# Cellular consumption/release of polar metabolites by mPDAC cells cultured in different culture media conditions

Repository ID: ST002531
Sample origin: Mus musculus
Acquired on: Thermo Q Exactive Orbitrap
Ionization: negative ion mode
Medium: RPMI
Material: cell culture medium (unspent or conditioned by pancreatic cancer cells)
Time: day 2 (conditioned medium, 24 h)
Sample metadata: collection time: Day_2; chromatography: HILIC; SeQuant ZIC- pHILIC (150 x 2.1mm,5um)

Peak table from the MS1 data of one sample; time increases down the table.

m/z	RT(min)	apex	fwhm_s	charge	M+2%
158.589	1.91	9.5e4	21	-	-
88.799	1.91	8.8e4	13	-	-
74.228	1.91	7.6e4	7	-	-
660.556	1.93	2.3e5	12	-	-
321.213	1.93	2.2e5	9	-	-
656.430	1.93	2.1e5	12	-	-
778.650	1.93	2.1e5	22	-	-
890.743	1.93	1.9e5	10	-	-
865.162	1.93	1.8e5	13	-	-
294.401	1.93	1.8e5	20	-	-
350.360	1.93	1.7e5	20	-	-
149.317	1.93	1.6e5	17	-	-
210.349	1.93	1.5e5	15	-	-
780.665	1.93	1.5e5	9	-	-
662.412	1.93	1.4e5	9	-	-
279.166	1.93	1.4e5	13	-	-
469.733	1.93	1.4e5	7	-	-
337.208	1.93	1.3e5	20	-	-
797.736	1.93	1.3e5	20	-	-
256.741	1.93	1.2e5	12	-	-
152.924	1.93	1.2e5	22	-	-
436.953	1.93	1.2e5	14	-	-
85.218	1.93	1.1e5	16	-	-
138.012	1.93	1.1e5	8	-	-
162.539	1.93	1.0e5	19	-	-
113.226	1.93	1.0e5	20	-	-
96.133	1.93	1.0e5	16	-	-
138.060	1.93	1.0e5	8	-	-
97.521	1.93	9.8e4	19	-	-
133.802	1.93	9.4e4	9	-	-
98.940	1.93	9.3e4	13	-	-
102.876	1.93	9.2e4	16	-	-
81.197	1.93	9.0e4	16	-	-
74.214	1.93	8.4e4	8	-	-
712.585	1.95	2.4e5	13	-	-
638.107	1.95	2.0e5	12	-	-
423.936	1.95	1.8e5	15	-	-
586.763	1.95	1.5e5	15	-	-
250.853	1.95	1.4e5	12	-	-
245.160	1.95	1.4e5	17	-	-
184.704	1.95	1.4e5	17	-	-
197.527	1.95	1.4e5	17	-	-
875.669	1.95	1.3e5	27	-	-
92.470	1.95	1.3e5	17	-	-
211.733	1.95	1.2e5	20	-	-
264.922	1.95	1.2e5	17	-	-
159.531	1.95	1.2e5	8	-	-
107.594	1.95	1.2e5	20	-	-
173.091	1.95	1.2e5	17	-	-
287.175	1.95	1.1e5	12	-	-
484.930	1.95	1.1e5	12	-	-
327.235	1.95	1.1e5	13	-	-
411.495	1.95	1.0e5	8	-	-
146.693	1.95	1.0e5	20	-	-
166.995	1.95	9.4e4	21	-	-
77.288	1.95	9.4e4	9	-	-
115.603	1.95	9.2e4	10	-	-
150.205	1.95	9.1e4	14	-	-
72.690	1.95	8.6e4	13	-	-
93.007	1.95	8.4e4	8	-	-
73.602	1.95	8.3e4	9	-	-
159.584	1.97	1.9e5	14	-	-
878.688	1.97	1.9e5	20	-	-
159.466	1.97	1.7e5	12	-	-
613.547	1.97	1.6e5	12	-	-
98.836	1.97	1.5e5	14	-	-
133.055	1.97	1.4e5	16	-	-
136.087	1.97	1.3e5	19	-	-
360.116	1.97	1.2e5	9	-	-
115.964	1.97	1.2e5	16	-	-
165.601	1.97	1.2e5	15	-	-
81.553	1.97	1.2e5	12	-	-
188.418	1.97	1.1e5	17	-	-
176.458	1.97	1.1e5	13	-	-
109.794	1.97	1.1e5	20	-	-
312.355	1.97	1.1e5	13	-	-
74.240	1.97	1.1e5	6	-	-
144.137	1.97	1.1e5	19	-	-
227.528	1.97	1.1e5	13	-	-
206.261	1.97	1.1e5	13	-	-
108.137	1.97	1.1e5	13	-	-
298.241	1.97	9.5e4	15	-	-
94.773	1.97	9.2e4	21	-	-
74.233	1.97	9.1e4	14	-	-
89.206	1.97	9.1e4	20	-	-
125.903	1.97	8.8e4	8	-	-
86.022	1.97	8.3e4	7	-	-
88.790	1.97	7.5e4	15	-	-
670.486	1.99	2.3e5	8	-	-
359.156	1.99	2.0e5	13	-	-
684.553	1.99	1.9e5	14	-	-
253.219	1.99	1.8e5	13	-	-
641.452	1.99	1.8e5	16	-	-
353.203	1.99	1.8e5	15	-	-
457.230	1.99	1.8e5	24	-	-
328.186	1.99	1.8e5	16	-	-
303.235	1.99	1.8e5	9	-	-
283.113	1.99	1.7e5	6	-	-
469.738	1.99	1.7e5	13	-	-
232.614	1.99	1.6e5	14	-	-
270.127	1.99	1.5e5	8	-	-
384.522	1.99	1.5e5	17	-	-
221.007	1.99	1.4e5	16	-	-
782.682	1.99	1.4e5	23	-	-
299.261	1.99	1.2e5	17	-	-
86.409	1.99	1.2e5	14	-	-
250.849	1.99	1.2e5	16	-	-
301.903	1.99	1.2e5	17	-	-
271.320	1.99	1.2e5	19	-	-
128.692	1.99	1.2e5	17	-	-
159.520	1.99	1.2e5	8	-	-
99.419	1.99	1.2e5	16	-	-
79.106	1.99	1.1e5	7	-	-
205.647	1.99	1.1e5	5	-	-
104.413	1.99	1.1e5	15	-	-
71.762	1.99	1.1e5	13	-	-
74.244	1.99	1.0e5	15	-	-
383.301	1.99	9.8e4	21	-	-
119.313	1.99	9.1e4	16	-	-
197.029	2.01	2.2e5	8	-	-
662.390	2.01	1.6e5	14	-	-
640.406	2.01	1.5e5	14	-	-
168.752	2.01	1.3e5	17	-	-
169.100	2.01	1.3e5	70	-	-
216.296	2.01	1.2e5	20	-	-
254.238	2.01	1.1e5	16	-	-
455.195	2.01	1.1e5	10	-	-
205.875	2.01	1.0e5	9	-	-
85.250	2.01	9.7e4	21	-	-
74.844	2.01	8.0e4	13	-	-
72.391	2.01	7.1e4	10	-	-
321.177	2.03	2.0e5	13	-	-
259.101	2.03	1.9e5	5	-	-
686.428	2.03	1.8e5	15	-	-
627.436	2.03	1.4e5	9	-	-
523.383	2.03	1.3e5	14	-	-
183.969	2.03	1.2e5	14	-	-
90.031	2.03	1.0e5	13	-	-
271.289	2.05	2.1e5	15	-	-
413.200	2.05	1.5e5	10	-	-
159.581	2.05	1.5e5	12	-	-
279.235	2.05	1.3e5	13	-	-
411.499	2.05	1.2e5	10	-	-
323.171	2.05	1.2e5	10	-	-
74.215	2.05	9.0e4	10	-	-
244.987	2.05	8.4e4	8	-	-
329.089	2.05	8.0e4	14	-	-
301.241	2.06	1.8e5	10	-	-
270.254	2.06	1.4e5	22	-	-
238.129	2.06	1.4e5	8	-	-
248.584	2.06	1.2e5	13	-	-
271.230	2.06	1.2e5	16	-	-
277.147	2.06	9.2e4	9	-	-
319.252	2.06	6.0e4	7	-	-
392.268	2.08	1.9e5	19	-	-
168.991	2.08	1.3e5	7	-	-
85.194	2.08	6.6e4	6	-	-
229.056	2.10	1.5e5	8	-	-
255.292	2.10	1.5e5	5	-	-
199.172	2.10	1.3e5	12	-	-
212.981	2.10	1.2e5	5	-	-
708.597	2.10	9.2e4	13	-	-
340.997	2.10	8.4e4	12	-	-
221.157	2.10	6.6e4	12	-	-
85.030	2.10	6.1e4	19	-	-
269.141	2.12	1.3e5	10	-	-
556.330	2.12	1.2e5	12	-	-
74.236	2.12	4.5e4	8	-	-
239.142	2.14	1.8e5	46	-	-
482.298	2.14	7.9e4	13	-	-
687.962	2.14	5.0e4	6	-	-
194.990	2.16	9.6e4	11	-	-
181.055	2.16	8.6e4	7	-	-
255.209	2.16	6.6e4	6	-	-
518.345	2.16	5.5e4	11	-	-
499.358	2.18	1.4e5	20	-	-
165.042	2.18	1.4e5	13	-	-
141.925	2.18	5.6e4	13	-	-
167.040	2.18	4.4e4	8	-	-
124.002	2.18	4.3e4	21	-	-
511.224	2.20	1.2e5	22	-	-
544.352	2.20	8.0e4	9	-	-
791.560	2.20	7.1e4	6	-	-
423.941	2.20	6.5e4	11	-	-
98.825	2.20	5.6e4	7	-	-
119.313	2.20	3.9e4	15	-	-
451.257	2.22	1.4e5	15	-	-
355.269	2.22	8.6e4	12	-	-
255.270	2.22	8.5e4	9	-	-
115.004	2.22	4.8e4	12	-	-
98.821	2.22	4.0e4	9	-	-
219.068	2.24	2.1e5	8	-	-
171.140	2.24	1.4e5	15	-	-
327.148	2.24	7.4e4	12	-	-
329.126	2.24	7.0e4	9	-	-
123.990	2.24	6.7e4	24	-	-
267.126	2.24	6.4e4	9	-	-
299.116	2.24	6.4e4	21	-	-
201.024	2.24	5.2e4	11	-	-
188.447	2.24	4.5e4	9	-	-
